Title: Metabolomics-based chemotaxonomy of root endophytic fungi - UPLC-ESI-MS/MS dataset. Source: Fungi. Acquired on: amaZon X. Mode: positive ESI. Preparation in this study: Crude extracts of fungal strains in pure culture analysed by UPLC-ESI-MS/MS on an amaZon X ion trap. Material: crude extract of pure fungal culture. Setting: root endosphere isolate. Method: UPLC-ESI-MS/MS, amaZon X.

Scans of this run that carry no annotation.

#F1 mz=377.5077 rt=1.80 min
{"masses": [357.834,355.096,339.867,304.086,295.178,293.056,253.080,252.153,251.151,171.040,159.034,157.024,145.022,143.076],
 "heights": [0.17,0.19,0.16,0.14,0.15,0.14,0.22,0.33,1.00,0.19,0.26,0.18,0.13,0.12]}

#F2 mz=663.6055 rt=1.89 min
{"masses": [608.545,608.271,607.444,607.297,599.647,552.282,551.909,551.253,549.250,535.022,496.239,495.261,461.928,333.981],
 "heights": [0.10,0.57,0.13,1.00,0.14,0.27,0.24,0.91,0.12,0.10,0.20,0.39,0.11,0.12]}

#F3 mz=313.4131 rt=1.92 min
{"masses": [296.325,284.958,269.052,266.960,253.834,239.149,223.960,221.178,203.147,179.065,135.084,122.978,111.116,109.044],
 "heights": [0.64,0.89,0.31,0.47,0.79,0.24,0.36,0.25,0.28,0.87,0.32,0.23,0.30,1.00]}

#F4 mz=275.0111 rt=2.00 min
{"masses": [257.988,257.221,257.025,245.163,239.177,222.022,221.011,203.083,202.848,201.147,186.996,177.198,143.080,121.115],
 "heights": [0.14,0.08,0.11,0.54,0.19,0.14,1.00,0.32,0.54,0.29,0.31,0.53,0.03,0.10]}

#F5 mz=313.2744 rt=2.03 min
{"masses": [297.241,295.276,295.022,293.209,273.741,269.990,268.272,257.272,253.141,239.272,199.955,196.210,172.161,109.132],
 "heights": [0.44,0.74,0.45,0.35,0.46,0.39,0.60,0.52,0.33,0.55,0.54,0.33,1.00,0.70]}

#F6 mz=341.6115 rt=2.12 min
{"masses": [326.959,315.209,309.018,296.180,296.027,293.959,267.741,259.179,251.166,231.006,133.084,123.056,113.085,109.096],
 "heights": [0.49,0.56,0.81,0.55,0.46,0.96,0.94,0.86,1.00,0.79,0.61,0.52,0.51,0.60]}

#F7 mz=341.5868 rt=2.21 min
{"masses": [323.022,313.991,312.103,311.054,310.084,298.002,296.991,295.241,294.084,282.958,279.865,271.053,199.084,159.053],
 "heights": [0.25,0.44,1.00,0.31,0.34,0.37,0.26,0.49,0.50,0.19,0.35,0.25,0.46,0.26]}

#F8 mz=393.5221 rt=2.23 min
{"masses": [385.407,377.233,376.234,375.138,295.147,279.005,275.147,269.186,268.100,265.109,255.170,251.079,243.077,195.123],
 "heights": [0.33,0.50,1.00,0.42,0.22,0.22,0.21,0.21,0.65,0.25,0.27,0.41,0.26,0.39]}

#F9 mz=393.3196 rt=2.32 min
{"masses": [377.194,375.138,369.211,349.209,347.686,283.200,279.240,268.125,265.161,251.092,226.209,223.054,183.022,174.053],
 "heights": [0.19,0.21,0.13,0.15,0.23,0.13,0.13,1.00,0.18,0.21,0.15,0.12,0.15,0.25]}

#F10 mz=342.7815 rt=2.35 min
{"masses": [327.211,326.834,326.172,325.364,314.209,288.912,243.022,233.246,232.116,216.835,212.147,199.024,123.125,109.104],
 "heights": [0.31,0.30,0.32,0.44,0.53,0.34,0.29,0.30,0.35,0.38,1.00,0.88,0.28,0.36]}

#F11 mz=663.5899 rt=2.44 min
{"masses": [637.928,608.347,607.444,607.292,598.745,552.344,551.235,549.313,496.238,495.130,494.882,422.803,337.085,335.992],
 "heights": [0.11,0.20,0.24,1.00,0.11,0.28,0.70,0.10,0.27,0.13,0.10,0.08,0.09,0.15]}

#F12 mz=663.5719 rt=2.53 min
{"masses": [628.170,626.603,626.095,618.889,608.285,607.258,602.020,552.355,552.152,551.247,549.264,547.334,496.272,495.250],
 "heights": [0.20,0.15,0.16,0.15,0.51,1.00,0.12,0.32,0.48,0.81,0.12,0.14,0.30,0.36]}

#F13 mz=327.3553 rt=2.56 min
{"masses": [311.049,310.022,309.025,308.116,297.240,294.991,283.048,251.179,225.045,214.991,199.065,190.053,187.865,178.897],
 "heights": [0.45,0.34,0.94,0.24,0.35,0.33,0.35,0.23,0.39,0.50,0.61,0.42,0.32,1.00]}

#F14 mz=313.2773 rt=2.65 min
{"masses": [295.237,293.098,278.053,269.115,268.021,257.102,256.006,253.178,238.961,204.805,137.127,123.024,109.059,103.132],
 "heights": [1.00,0.41,0.27,0.33,0.45,0.44,0.31,0.97,0.91,0.32,0.44,0.74,0.40,0.53]}

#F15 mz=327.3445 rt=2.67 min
{"masses": [313.209,309.948,308.041,305.147,294.928,268.178,254.022,240.990,231.084,215.897,211.022,199.959,199.053,131.041],
 "heights": [0.34,0.55,0.44,0.27,0.50,0.49,0.38,0.44,0.44,0.89,0.60,0.30,1.00,0.32]}

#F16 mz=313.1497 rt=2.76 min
{"masses": [309.711,297.160,296.364,295.183,294.243,283.961,258.178,257.272,239.216,215.022,212.053,187.176,168.960,152.116],
 "heights": [0.54,0.55,0.41,0.72,0.41,0.49,0.65,0.74,0.33,0.53,0.47,0.40,1.00,0.33]}

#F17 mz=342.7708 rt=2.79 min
{"masses": [332.900,329.022,326.133,325.272,324.261,313.107,297.178,286.334,285.167,269.150,254.953,249.085,199.058,123.123],
 "heights": [0.46,0.27,1.00,0.65,0.53,0.48,0.58,0.49,0.99,0.49,0.35,0.44,0.36,0.38]}

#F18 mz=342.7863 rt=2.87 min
{"masses": [340.928,327.046,324.135,311.052,292.022,281.031,270.959,267.315,232.053,231.047,229.209,225.084,217.084,199.111],
 "heights": [0.77,0.67,0.99,0.70,0.55,0.30,0.29,0.66,0.63,0.42,0.38,1.00,0.47,0.82]}

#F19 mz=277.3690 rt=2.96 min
{"masses": [259.036,257.928,249.270,246.115,245.042,241.259,240.960,235.989,235.084,207.053,202.966,160.958,138.926,132.958],
 "heights": [0.53,0.14,0.04,0.07,0.54,0.09,0.21,0.07,0.13,0.16,0.13,1.00,0.34,0.04]}

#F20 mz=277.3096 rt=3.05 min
{"masses": [267.022,265.033,259.316,259.106,252.208,245.053,224.022,207.959,199.147,181.116,174.959,161.134,160.930,138.948],
 "heights": [0.39,0.41,0.45,1.00,0.65,0.41,0.39,0.66,0.49,0.90,0.45,0.89,0.84,0.42]}

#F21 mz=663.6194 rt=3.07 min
{"masses": [644.072,635.344,627.900,608.259,607.970,607.466,607.284,600.095,552.251,551.248,496.143,495.340,415.806,336.032],
 "heights": [0.13,0.12,0.20,0.25,0.13,0.22,1.00,0.16,0.45,0.77,0.20,0.23,0.14,0.18]}

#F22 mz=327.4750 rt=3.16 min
{"masses": [310.093,308.116,302.991,300.303,299.155,296.157,283.084,277.178,254.772,205.053,201.991,199.047,163.115,159.084],
 "heights": [0.33,0.30,0.28,0.30,1.00,0.32,0.52,0.33,0.39,0.28,0.27,0.36,0.29,0.29]}

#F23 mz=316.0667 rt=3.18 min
{"masses": [299.231,298.116,297.003,296.180,285.011,271.077,243.085,242.115,190.116,159.084,138.022,132.990,111.991,102.101],
 "heights": [1.00,0.45,0.83,0.28,0.66,0.44,0.27,0.37,0.41,0.48,0.56,0.29,0.45,0.32]}

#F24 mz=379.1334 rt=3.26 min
{"masses": [367.087,362.209,361.193,359.968,334.084,284.178,279.122,255.224,253.185,251.019,159.113,157.030,145.004,115.991],
 "heights": [0.47,1.00,0.73,0.61,0.83,0.48,0.48,0.45,0.92,0.45,0.87,0.54,0.55,0.54]}

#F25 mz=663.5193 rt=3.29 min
{"masses": [644.870,608.271,607.339,588.211,552.322,551.228,549.267,497.242,496.353,495.290,439.145,435.231,376.921,330.990],
 "heights": [0.16,0.40,1.00,0.12,0.49,0.97,0.11,0.11,0.19,0.30,0.12,0.14,0.11,0.12]}

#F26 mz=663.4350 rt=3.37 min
{"masses": [644.072,608.279,607.298,606.303,603.022,573.754,572.028,552.221,551.427,551.231,549.263,495.337,439.089,336.222],
 "heights": [0.27,0.28,1.00,0.20,0.10,0.11,0.10,0.56,0.21,0.75,0.15,0.36,0.12,0.15]}

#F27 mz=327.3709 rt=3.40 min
{"masses": [311.272,307.968,298.929,291.928,283.071,281.209,268.991,242.990,240.941,230.240,228.178,223.053,177.021,151.022],
 "heights": [0.78,0.98,1.00,0.79,0.59,0.79,0.82,0.59,0.84,0.76,0.67,0.95,0.56,0.71]}

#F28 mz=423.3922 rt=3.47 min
{"masses": [407.064,406.110,404.970,404.009,392.866,371.084,354.178,338.241,323.135,313.116,308.954,306.924,281.077,255.067],
 "heights": [0.68,0.84,0.48,0.51,0.54,1.00,0.44,0.52,0.51,0.57,0.64,0.55,0.83,0.52]}

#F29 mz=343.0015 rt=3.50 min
{"masses": [327.161,326.040,324.056,323.223,314.162,310.084,301.035,285.206,282.217,268.835,267.116,262.037,250.991,198.919],
 "heights": [1.00,0.19,0.15,0.17,0.16,0.12,0.19,0.19,0.32,0.12,0.14,0.12,0.28,0.14]}

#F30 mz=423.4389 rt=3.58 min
{"masses": [406.109,405.054,404.090,395.059,392.204,387.742,384.241,379.117,378.150,363.897,327.053,310.119,308.006,259.098],
 "heights": [0.97,0.52,0.51,0.24,0.40,0.23,0.35,1.00,0.33,0.26,0.31,0.26,0.58,0.30]}

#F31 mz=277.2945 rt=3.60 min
{"masses": [261.232,259.040,258.048,257.115,256.116,245.077,241.115,207.108,202.899,198.084,178.209,160.978,150.116,107.022],
 "heights": [0.21,0.56,0.24,0.19,0.20,1.00,0.36,0.17,0.19,0.39,0.25,0.73,0.19,0.21]}

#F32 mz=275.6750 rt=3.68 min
{"masses": [258.138,257.945,257.060,247.068,241.143,238.866,231.009,229.959,221.053,212.022,210.967,190.932,164.900,146.991],
 "heights": [0.17,0.22,1.00,0.51,0.12,0.07,0.29,0.09,0.07,0.09,0.20,0.32,0.18,0.06]}

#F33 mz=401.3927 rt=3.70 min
{"masses": [357.082,339.113,313.128,295.079,251.060,239.087,215.101,207.079,194.960,188.973,177.094,163.088,145.094,133.048],
 "heights": [0.28,0.38,0.41,0.31,0.58,0.23,0.30,0.38,0.23,0.21,0.34,0.30,0.58,1.00]}

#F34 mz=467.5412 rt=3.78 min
{"masses": [451.407,450.148,440.084,424.272,423.103,401.838,400.960,369.130,367.141,348.089,334.191,334.005,331.243,173.147],
 "heights": [0.51,0.55,0.45,0.53,0.70,0.51,0.44,0.72,0.82,0.46,0.65,1.00,0.48,0.45]}

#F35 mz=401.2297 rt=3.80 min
{"masses": [385.138,382.896,357.125,347.209,313.068,281.010,251.055,215.068,207.064,195.061,189.138,177.071,145.068,133.055],
 "heights": [0.29,0.26,0.40,0.23,0.23,0.32,0.37,0.30,0.20,0.25,0.25,0.37,0.41,1.00]}

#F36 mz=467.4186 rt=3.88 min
{"masses": [451.137,449.119,448.311,448.053,440.991,423.160,405.239,391.960,382.929,378.084,369.928,361.108,334.999,334.058],
 "heights": [0.22,0.47,0.38,0.22,0.34,1.00,0.18,0.18,0.18,0.21,0.31,0.30,0.20,0.21]}

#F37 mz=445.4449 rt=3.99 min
{"masses": [428.289,427.138,401.160,357.161,339.139,251.103,239.080,215.024,207.056,188.996,177.089,171.035,145.117,132.999],
 "heights": [0.39,0.96,1.00,0.63,0.51,0.47,0.43,0.59,0.81,0.35,0.73,0.28,0.38,0.84]}

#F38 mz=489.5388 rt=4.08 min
{"masses": [471.144,445.193,427.214,401.182,383.121,339.136,295.132,251.134,239.049,221.060,215.085,188.928,177.065,145.012],
 "heights": [0.21,0.80,0.30,1.00,0.34,0.27,0.31,0.33,0.44,0.29,0.41,0.32,0.58,0.27]}

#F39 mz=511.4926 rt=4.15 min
{"masses": [495.007,494.414,493.227,492.129,467.272,431.022,423.159,381.079,345.897,330.022,323.051,289.242,273.191,261.084],
 "heights": [0.35,0.17,0.31,0.46,1.00,0.16,0.15,0.15,0.15,0.15,0.18,0.17,0.20,0.36]}

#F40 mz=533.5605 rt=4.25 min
{"masses": [489.253,445.166,339.060,295.105,283.129,251.132,240.110,239.106,238.931,221.061,215.001,195.172,189.015,177.003],
 "heights": [1.00,0.99,0.37,0.85,0.52,0.67,0.30,0.46,0.48,0.50,0.53,0.41,0.43,0.87]}

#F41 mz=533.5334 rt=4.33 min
{"masses": [515.146,514.102,489.169,446.206,445.248,383.140,339.199,295.105,283.174,239.106,220.994,215.085,189.057,177.015],
 "heights": [0.80,0.56,0.61,0.37,0.93,0.42,0.54,0.35,0.64,0.64,0.39,0.76,0.38,1.00]}

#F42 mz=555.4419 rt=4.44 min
{"masses": [538.056,537.028,536.030,533.209,532.354,519.244,511.209,491.135,467.166,449.266,422.010,405.144,277.046,276.047],
 "heights": [0.16,1.00,0.23,0.16,0.22,0.15,0.37,0.62,0.30,0.14,0.23,0.17,0.27,0.26]}

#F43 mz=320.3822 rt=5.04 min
{"masses": [303.126,302.129,290.155,289.190,283.006,277.180,261.141,251.056,239.089,233.098,180.957,155.032,149.002,137.055],
 "heights": [0.20,0.15,0.14,0.12,0.15,0.12,0.28,0.71,0.12,1.00,0.34,0.17,0.23,0.16]}

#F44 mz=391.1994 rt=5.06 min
{"masses": [374.077,373.079,355.049,341.978,341.015,333.040,327.125,323.016,311.078,304.988,285.047,277.023,273.036,249.040],
 "heights": [0.12,0.42,0.15,0.14,1.00,0.20,0.07,0.28,0.13,0.06,0.12,0.10,0.08,0.14]}

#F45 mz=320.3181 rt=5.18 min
{"masses": [303.053,302.069,301.081,298.214,291.076,290.172,289.068,271.085,259.140,249.985,213.084,205.084,180.996,177.090],
 "heights": [1.00,0.19,0.67,0.19,0.24,0.17,0.41,0.19,0.24,0.62,0.17,0.17,0.16,0.48]}

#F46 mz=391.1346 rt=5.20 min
{"masses": [374.111,373.152,372.148,371.141,359.090,355.068,354.025,345.085,341.021,322.944,316.119,243.051,153.144,149.006],
 "heights": [0.34,0.88,0.52,0.48,0.33,0.48,0.28,0.26,1.00,0.23,0.24,0.24,0.22,0.37]}

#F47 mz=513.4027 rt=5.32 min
{"masses": [497.130,496.188,495.142,485.200,478.239,477.142,430.073,429.088,367.118,277.088,265.063,249.137,247.026,181.031],
 "heights": [0.22,0.50,0.79,0.21,0.20,0.28,0.22,0.20,0.34,0.25,1.00,0.50,0.36,0.33]}

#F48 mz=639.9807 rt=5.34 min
{"masses": [625.117,624.155,623.139,622.213,621.313,620.251,516.243,504.153,503.144,502.205,488.137,486.106,468.094,461.131],
 "heights": [0.08,0.06,1.00,0.49,0.57,0.06,0.05,0.06,0.18,0.14,0.63,0.05,0.07,0.15]}

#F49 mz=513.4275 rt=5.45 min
{"masses": [511.194,497.131,496.176,495.132,477.127,467.146,445.071,429.087,265.081,249.059,247.075,207.060,205.013,181.022],
 "heights": [0.22,0.12,0.36,0.71,0.26,0.25,0.24,0.27,1.00,0.81,0.32,0.21,0.14,0.21]}

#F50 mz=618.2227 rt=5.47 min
{"masses": [601.130,600.107,599.435,599.131,555.109,489.172,488.083,482.150,481.133,455.120,453.173,357.128,319.080,318.124],
 "heights": [0.17,0.28,0.15,0.22,0.28,0.20,0.43,0.31,1.00,0.12,0.15,0.34,0.18,0.12]}

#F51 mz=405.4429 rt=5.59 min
{"masses": [388.060,387.082,370.116,369.059,341.128,337.024,325.070,299.101,297.097,281.073,247.056,229.057,219.052,141.034],
 "heights": [0.16,0.52,0.17,0.82,0.21,0.24,0.20,0.25,0.21,0.17,1.00,0.57,0.24,0.93]}

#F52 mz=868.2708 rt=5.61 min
{"masses": [866.456,864.380,851.462,850.487,723.397,722.416,720.385,704.463,414.379,398.354,396.361,378.292],
 "heights": [0.08,0.04,0.47,1.00,0.10,0.31,0.03,0.04,0.06,0.03,0.06,0.09]}

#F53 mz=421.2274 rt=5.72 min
{"masses": [404.061,403.136,402.105,401.094,385.067,369.062,365.089,355.024,353.031,307.031,247.079,229.050,157.005,155.046],
 "heights": [0.17,0.77,0.35,0.80,0.76,0.33,0.18,0.19,0.23,0.18,1.00,0.36,0.50,0.46]}

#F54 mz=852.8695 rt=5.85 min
{"masses": [850.469,708.408,707.371,706.663,706.409,560.383,399.364,398.349],
 "heights": [0.09,0.10,0.44,0.05,1.00,0.05,0.06,0.26]}

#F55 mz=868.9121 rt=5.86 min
{"masses": [866.404,724.489,723.411,722.402,708.400,707.395,706.442,561.359,560.387,400.348,399.415,398.312,381.243],
 "heights": [0.03,0.11,0.38,0.92,0.15,0.36,1.00,0.07,0.05,0.04,0.09,0.64,0.05]}

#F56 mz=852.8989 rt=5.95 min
{"masses": [850.418,708.414,707.374,706.401,560.332,399.440,398.308],
 "heights": [0.03,0.14,0.47,1.00,0.03,0.07,0.22]}

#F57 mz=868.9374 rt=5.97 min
{"masses": [866.458,724.384,723.368,722.405,708.437,707.430,706.434,561.410,560.390,399.338,398.341,380.387],
 "heights": [0.05,0.10,0.46,1.00,0.09,0.31,0.80,0.04,0.07,0.05,0.22,0.05]}

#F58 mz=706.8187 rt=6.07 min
{"masses": [562.370,561.317,560.338,559.479,399.319,398.339,380.290],
 "heights": [0.05,0.32,1.00,0.03,0.12,0.42,0.04]}

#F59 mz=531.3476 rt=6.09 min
{"masses": [514.154,513.145,495.153,486.149,485.145,471.200,457.191,283.077,250.102,249.073,247.090,207.060,205.048,181.029],
 "heights": [0.31,0.74,0.22,0.12,0.48,0.18,0.19,0.26,0.16,1.00,0.14,0.34,0.11,0.24]}

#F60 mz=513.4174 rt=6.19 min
{"masses": [496.079,495.138,477.157,467.120,449.121,439.105,431.164,287.047,266.038,265.047,249.068,247.053,233.105,181.001],
 "heights": [0.14,0.48,0.53,0.15,0.24,0.23,0.13,0.17,0.15,1.00,0.28,0.39,0.17,0.24]}

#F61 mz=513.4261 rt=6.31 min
{"masses": [497.152,496.188,495.190,477.116,467.157,453.191,449.191,266.098,265.022,249.069,247.063,229.001,219.071,181.043],
 "heights": [0.43,0.30,1.00,0.59,0.42,0.21,0.24,0.23,0.94,0.88,0.61,0.21,0.24,0.43]}

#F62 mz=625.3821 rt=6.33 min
{"masses": [608.268,607.270,606.235,590.275,589.274,489.163,488.110],
 "heights": [0.38,1.00,0.07,0.07,0.17,0.09,0.34]}

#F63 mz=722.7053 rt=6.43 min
{"masses": [706.262,705.411,704.383,703.148,692.373,691.353,690.337,677.349,667.449,662.296,576.217,441.046,414.312,305.128],
 "heights": [0.06,0.39,1.00,0.06,0.09,0.16,0.43,0.04,0.04,0.04,0.07,0.06,0.04,0.14]}

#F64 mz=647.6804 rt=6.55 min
{"masses": [631.270,630.289,629.275,619.336,611.248,604.231,603.273,601.299,586.266,585.313,575.318,558.239,557.304,500.354],
 "heights": [0.06,0.31,1.00,0.16,0.13,0.34,0.94,0.11,0.07,0.20,0.09,0.06,0.27,0.09]}

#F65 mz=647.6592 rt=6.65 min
{"masses": [631.326,630.287,629.306,619.340,611.276,605.275,604.282,603.301,601.353,585.279,575.348,558.293,557.340,500.355],
 "heights": [0.06,0.24,0.80,0.16,0.08,0.08,0.31,1.00,0.14,0.16,0.08,0.09,0.26,0.07]}

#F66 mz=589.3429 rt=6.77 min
{"masses": [476.206,394.134,393.158,382.187,381.191,323.143,322.160,305.135,294.021,268.131,210.088,209.074,181.104],
 "heights": [0.04,0.09,0.67,0.04,0.21,0.17,1.00,0.06,0.06,0.17,0.03,0.20,0.11]}

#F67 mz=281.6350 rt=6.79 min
{"masses": [263.069,247.192,245.110,221.061,219.144,211.141,207.123,193.041,183.110,179.128,153.010,137.157,127.085,109.131],
 "heights": [0.53,0.14,0.41,0.18,0.18,0.12,0.17,0.25,0.13,0.12,0.24,0.33,1.00,0.49]}

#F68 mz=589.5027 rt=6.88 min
{"masses": [476.247,394.168,393.175,381.175,365.220,323.113,322.136,294.137,293.217,268.078,210.103,209.080,181.130],
 "heights": [0.09,0.12,0.69,0.26,0.04,0.19,1.00,0.04,0.03,0.11,0.04,0.27,0.15]}

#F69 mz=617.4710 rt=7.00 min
{"masses": [600.252,599.263,590.285,589.289,573.316,572.308,571.295,518.274,504.190,500.289,486.300,477.294,476.276,405.255],
 "heights": [0.12,0.40,0.32,1.00,0.06,0.12,0.38,0.06,0.11,0.14,0.11,0.09,0.33,0.06]}

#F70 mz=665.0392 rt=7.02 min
{"masses": [648.269,647.303,646.344,645.311,635.336,627.263,621.264,620.257,619.268,618.307,617.276,601.257,573.218,339.130],
 "heights": [0.34,1.00,0.14,0.36,0.10,0.10,0.09,0.19,0.63,0.09,0.07,0.25,0.08,0.11]}

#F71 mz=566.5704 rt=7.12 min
{"masses": [548.174,497.131,481.170,480.152,479.169,461.169,249.017],
 "heights": [0.04,0.04,0.10,0.32,1.00,0.03,0.09]}

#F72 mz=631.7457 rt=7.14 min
{"masses": [614.300,613.297,604.350,603.299,585.078,557.083,518.312,501.313,500.354,491.291,490.304,433.076,385.090,367.108],
 "heights": [0.04,0.13,0.09,0.28,1.00,0.13,0.04,0.03,0.07,0.04,0.09,0.03,0.05,0.05]}

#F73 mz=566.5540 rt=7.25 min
{"masses": [549.213,548.191,547.142,498.140,497.085,481.156,480.246,479.157,461.174,325.090,319.141,318.158,317.122,249.016],
 "heights": [0.10,0.32,0.17,0.08,0.08,0.11,0.19,1.00,0.15,0.06,0.06,0.07,0.18,0.14]}

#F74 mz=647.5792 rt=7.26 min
{"masses": [631.308,630.221,629.386,629.244,619.339,611.263,604.210,603.272,602.363,601.311,585.290,575.282,558.303,557.296],
 "heights": [0.15,0.27,0.09,0.66,0.15,0.12,0.34,1.00,0.08,0.14,0.18,0.07,0.11,0.24]}

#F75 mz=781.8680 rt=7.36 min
{"masses": [765.532,764.490,763.530,746.516,745.533],
 "heights": [0.08,0.38,1.00,0.05,0.15]}

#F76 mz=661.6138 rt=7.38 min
{"masses": [644.290,643.288,633.337,630.262,629.284,619.261,618.270,617.306,611.250,601.323,586.235,585.266,571.300,557.296],
 "heights": [0.07,0.28,0.07,0.09,0.30,0.08,0.28,1.00,0.04,0.07,0.06,0.19,0.04,0.10]}

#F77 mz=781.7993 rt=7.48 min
{"masses": [779.492,764.538,763.519,762.525,761.552,746.519,745.512,743.531,613.507,569.358,551.471,539.354,527.389,441.291],
 "heights": [0.19,0.44,1.00,0.43,0.68,0.08,0.14,0.05,0.06,0.06,0.05,0.09,0.04,0.05]}

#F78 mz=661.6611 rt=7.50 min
{"masses": [644.381,643.327,642.191,630.256,629.267,625.379,618.264,617.276,611.275,601.311,586.355,585.241,557.261,412.198],
 "heights": [0.25,0.36,0.13,0.11,0.35,0.10,0.33,1.00,0.12,0.11,0.09,0.20,0.12,0.14]}

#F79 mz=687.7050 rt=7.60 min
{"masses": [670.487,670.163,669.412,652.435,651.563,651.359,634.406,633.431,616.467,615.448,597.354,552.382,551.364,533.419],
 "heights": [0.13,0.10,0.62,0.33,0.11,0.80,0.44,1.00,0.16,0.46,0.11,0.17,0.42,0.21]}

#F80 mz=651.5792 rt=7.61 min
{"masses": [635.240,634.439,634.073,633.493,632.441,616.413,615.423,597.454,574.290,572.522,552.451,551.355,533.408,227.202],
 "heights": [0.09,0.34,0.09,1.00,0.09,0.35,0.53,0.18,0.09,0.09,0.24,0.15,0.14,0.09]}

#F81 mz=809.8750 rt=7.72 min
{"masses": [807.548,793.545,792.551,791.565,790.503,789.533,774.511,773.530,765.633],
 "heights": [0.04,0.12,0.43,1.00,0.03,0.11,0.07,0.12,0.04]}

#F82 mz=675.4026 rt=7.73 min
{"masses": [658.303,657.306,647.371,639.300,633.320,632.314,631.351,630.412,629.395,613.327,603.359,586.339,585.349,528.377],
 "heights": [0.27,0.72,0.11,0.10,0.09,0.38,1.00,0.08,0.13,0.12,0.08,0.09,0.24,0.08]}

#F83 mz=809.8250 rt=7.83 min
{"masses": [807.566,793.519,792.548,791.574,790.588,789.583,777.549,774.504,773.535,693.565,527.368,441.350],
 "heights": [0.12,0.08,0.40,1.00,0.13,0.22,0.05,0.05,0.08,0.06,0.04,0.03]}

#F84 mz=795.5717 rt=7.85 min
{"masses": [793.557,791.548,778.592,777.572,776.563,775.596,763.622,758.597,757.607],
 "heights": [0.23,0.05,0.05,0.19,0.48,1.00,0.10,0.06,0.11]}

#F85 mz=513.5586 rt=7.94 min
{"masses": [497.122,496.120,495.083,479.125,477.100,467.102,461.143,451.104,401.076,383.018,265.052,251.067,249.064,233.110],
 "heights": [1.00,0.15,0.77,0.39,0.16,0.11,0.12,0.15,0.50,0.11,0.24,0.28,0.26,0.10]}

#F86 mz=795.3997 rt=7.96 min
{"masses": [793.561,792.566,789.525,778.519,777.472,776.526,775.535,775.143,774.581,758.555,757.596,707.506,455.178,363.208],
 "heights": [0.16,0.59,0.21,0.09,0.37,0.44,1.00,0.08,0.43,0.08,0.09,0.09,0.14,0.09]}

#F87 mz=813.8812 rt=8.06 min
{"masses": [810.546,809.580,693.376,679.323,652.344,651.341,567.279,566.264,565.275,469.250,468.270,467.238,305.209,289.185],
 "heights": [0.23,0.49,0.07,0.11,0.15,0.35,0.07,0.17,0.56,0.08,0.22,1.00,0.09,0.08]}

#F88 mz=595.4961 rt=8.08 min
{"masses": [578.248,577.249,560.325,559.289,541.385,509.032,483.283,431.353,414.347,413.292,396.319,395.294,381.204,339.342],
 "heights": [0.17,1.00,0.22,0.75,0.11,0.08,0.08,0.33,0.08,0.35,0.08,0.09,0.11,0.08]}

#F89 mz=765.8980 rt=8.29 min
{"masses": [763.544,749.542,748.507,747.522,746.620,745.542,730.539,729.546,677.565],
 "heights": [0.14,0.12,0.44,1.00,0.14,0.25,0.08,0.07,0.04]}

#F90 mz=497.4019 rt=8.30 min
{"masses": [480.105,479.186,462.065,451.158,434.241,433.172,327.098,287.029,250.084,249.049,233.074,207.968,207.047,181.034],
 "heights": [0.16,0.58,0.05,0.18,0.06,0.11,0.05,0.05,0.12,1.00,0.11,0.05,0.29,0.14]}

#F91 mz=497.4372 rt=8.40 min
{"masses": [480.106,479.156,461.171,451.153,437.081,433.157,423.202,367.045,339.223,287.064,250.083,249.048,207.020,181.024],
 "heights": [0.13,0.48,0.08,0.16,0.07,0.07,0.07,0.07,0.07,0.13,0.14,1.00,0.28,0.20]}
